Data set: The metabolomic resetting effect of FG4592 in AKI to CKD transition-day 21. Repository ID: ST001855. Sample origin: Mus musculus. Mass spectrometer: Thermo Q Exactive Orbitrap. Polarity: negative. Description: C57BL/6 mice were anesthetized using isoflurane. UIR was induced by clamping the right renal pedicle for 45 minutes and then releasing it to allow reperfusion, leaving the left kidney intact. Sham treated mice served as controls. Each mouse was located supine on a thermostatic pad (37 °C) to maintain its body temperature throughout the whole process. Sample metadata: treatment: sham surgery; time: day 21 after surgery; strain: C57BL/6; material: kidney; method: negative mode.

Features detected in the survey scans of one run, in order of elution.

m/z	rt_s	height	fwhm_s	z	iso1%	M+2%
330.025	219	5.5e4	7	-	-	-
101.023	219	8.3e5	1	-	-	-
117.927	219	1.7e5	54	1	11	-
91.002	219	1.7e5	74	-	-	-
200.056	219	9.1e4	5	-	-	-
312.109	219	4.2e4	5	-	-	-
213.879	219	3.8e4	29	-	-	-
306.058	219	9.0e5	5	1	10	1
360.999	219	2.9e5	6	1	19	-
134.046	219	2.8e5	2	-	-	-
511.144	219	1.3e5	5	-	-	-
495.035	219	4.9e4	13	-	-	-
325.985	220	5.8e4	6	-	-	-
322.989	220	3.8e4	5	-	-	-
136.039	220	8.4e4	47	-	-	-
118.925	220	5.3e4	47	-	-	-
324.987	220	3.4e4	8	-	-	-
101.023	220	9.2e5	2	-	-	-
112.984	220	4.3e5	15	-	-	-
82.953	220	2.8e5	36	-	-	-
144.065	220	2.0e5	6	-	-	-
125.034	220	1.8e5	31	-	-	-
135.893	220	1.5e5	54	-	-	-
115.039	220	1.3e5	25	-	-	-
113.023	220	1.2e5	82	-	-	-
87.007	221	4.6e5	9	-	-	-
117.018	221	2.7e5	4	-	-	-
118.050	221	2.4e5	3	-	-	-
84.950	221	1.2e5	49	-	-	-
124.039	221	3.2e5	6	-	-	-
130.050	221	2.2e5	4	-	-	-
119.035	221	3.1e4	8	-	-	-
134.046	222	3.5e5	9	-	-	-
144.044	222	1.3e5	20	-	-	-
151.025	222	2.3e5	20	-	-	-
116.070	222	4.3e5	5	-	-	-
137.023	222	2.6e5	5	-	-	-
145.049	222	1.7e5	5	-	-	-
175.024	222	3.4e4	23	-	-	-
118.050	223	2.2e5	6	-	-	-
